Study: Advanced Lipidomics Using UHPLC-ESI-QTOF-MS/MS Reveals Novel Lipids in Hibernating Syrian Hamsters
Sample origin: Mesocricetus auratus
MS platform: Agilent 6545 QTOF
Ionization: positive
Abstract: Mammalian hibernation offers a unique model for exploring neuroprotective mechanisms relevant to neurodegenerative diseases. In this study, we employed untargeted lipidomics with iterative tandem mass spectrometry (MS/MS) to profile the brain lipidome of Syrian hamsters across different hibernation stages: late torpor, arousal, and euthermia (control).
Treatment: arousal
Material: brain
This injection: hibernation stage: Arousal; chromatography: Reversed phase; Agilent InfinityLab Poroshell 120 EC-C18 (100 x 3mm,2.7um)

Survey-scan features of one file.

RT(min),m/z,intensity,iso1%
8.69,815.562,1.3e3,-
8.69,230.957,1.0e3,-
8.69,930.602,8.3e2,-
8.69,364.342,7.8e2,-
8.71,794.651,1.1e3,69
8.71,882.522,1.1e3,64
8.71,834.641,1.1e3,57
8.72,1006.455,8.2e2,-
8.72,196.181,8.0e2,-
8.72,100.113,7.7e2,-
8.74,796.584,6.4e3,53
8.74,674.512,2.1e3,42
8.74,780.631,1.2e3,53
8.74,695.593,1.1e3,-
8.74,316.234,8.8e2,-
8.74,573.461,8.0e2,-
8.74,228.194,7.3e2,-
8.76,818.507,4.9e3,51
8.76,758.650,2.9e3,50
8.76,506.391,9.2e2,-
8.76,836.605,7.5e2,-
8.76,824.536,7.4e2,-
8.76,631.565,7.2e2,-
8.77,832.596,4.7e3,55
8.77,564.534,1.7e3,-
8.77,900.509,1.4e3,52
8.77,741.598,1.4e3,54
8.77,854.637,1.1e3,61
8.77,776.625,1.1e3,54
8.77,435.266,9.6e2,-
8.77,904.504,8.5e2,-
8.77,818.606,8.2e2,-
8.77,870.564,8.2e2,59
8.79,782.555,4.6e3,44
8.79,813.618,1.4e3,68
8.79,415.274,9.6e2,-
8.79,800.588,7.5e2,-
8.81,848.583,4.3e3,47
8.81,864.575,1.2e3,59
8.81,812.606,9.3e2,-
8.81,396.308,7.6e2,-
8.82,742.538,6.0e3,-
8.82,449.337,2.4e3,-
8.82,124.112,1.7e3,-
8.82,582.546,1.7e3,52
8.82,824.590,8.7e2,-
8.84,784.665,1.7e3,50
8.84,810.506,1.4e3,43
8.84,140.126,1.1e3,-
8.84,565.538,7.5e2,-
8.86,138.128,2.0e3,-
8.86,638.607,9.9e2,-
8.86,810.701,8.3e2,-
8.87,794.507,1.4e3,68
8.87,325.228,7.9e2,-
8.89,391.350,1.3e3,31
8.89,152.107,9.0e2,-
8.89,176.139,8.3e2,-
8.89,169.133,7.5e2,-
8.89,363.310,7.3e2,-
8.89,564.471,7.2e2,-
8.91,563.467,1.2e3,-
8.91,754.574,8.9e2,-
8.91,463.316,8.6e2,-
8.94,621.520,4.7e3,42
8.94,164.926,8.7e2,-
8.94,279.159,7.9e2,-
8.96,110.096,2.9e3,-
8.96,810.486,8.4e2,-
8.97,730.538,2.2e3,-
8.97,850.494,1.8e3,51
8.97,585.446,1.3e3,46
8.97,956.438,1.1e3,62
8.97,178.125,1.0e3,-
8.99,744.492,8.4e2,54
9.01,754.539,5.6e3,45
9.01,576.475,1.6e3,40
9.02,639.614,1.8e3,-
9.02,742.574,1.4e3,51
9.02,896.647,1.4e3,66
9.02,850.641,8.9e2,-
9.04,826.642,2.6e3,55
9.04,830.638,2.6e3,59
9.04,790.568,9.4e2,-
9.04,829.669,7.7e2,-
9.04,720.586,7.4e2,-
9.06,861.585,3.7e3,48
9.06,795.577,3.2e3,-
9.06,605.550,3.1e3,52
9.06,811.547,2.3e3,-
9.06,941.536,2.0e3,50
9.06,774.586,1.5e3,49
9.06,847.562,1.5e3,98
9.06,776.626,1.2e3,65
9.06,860.587,1.1e3,-
9.06,790.541,1.0e3,-
9.06,1455.125,9.9e2,104
9.06,899.548,9.0e2,-
9.07,776.563,4.1e3,-
9.07,775.569,3.5e3,-
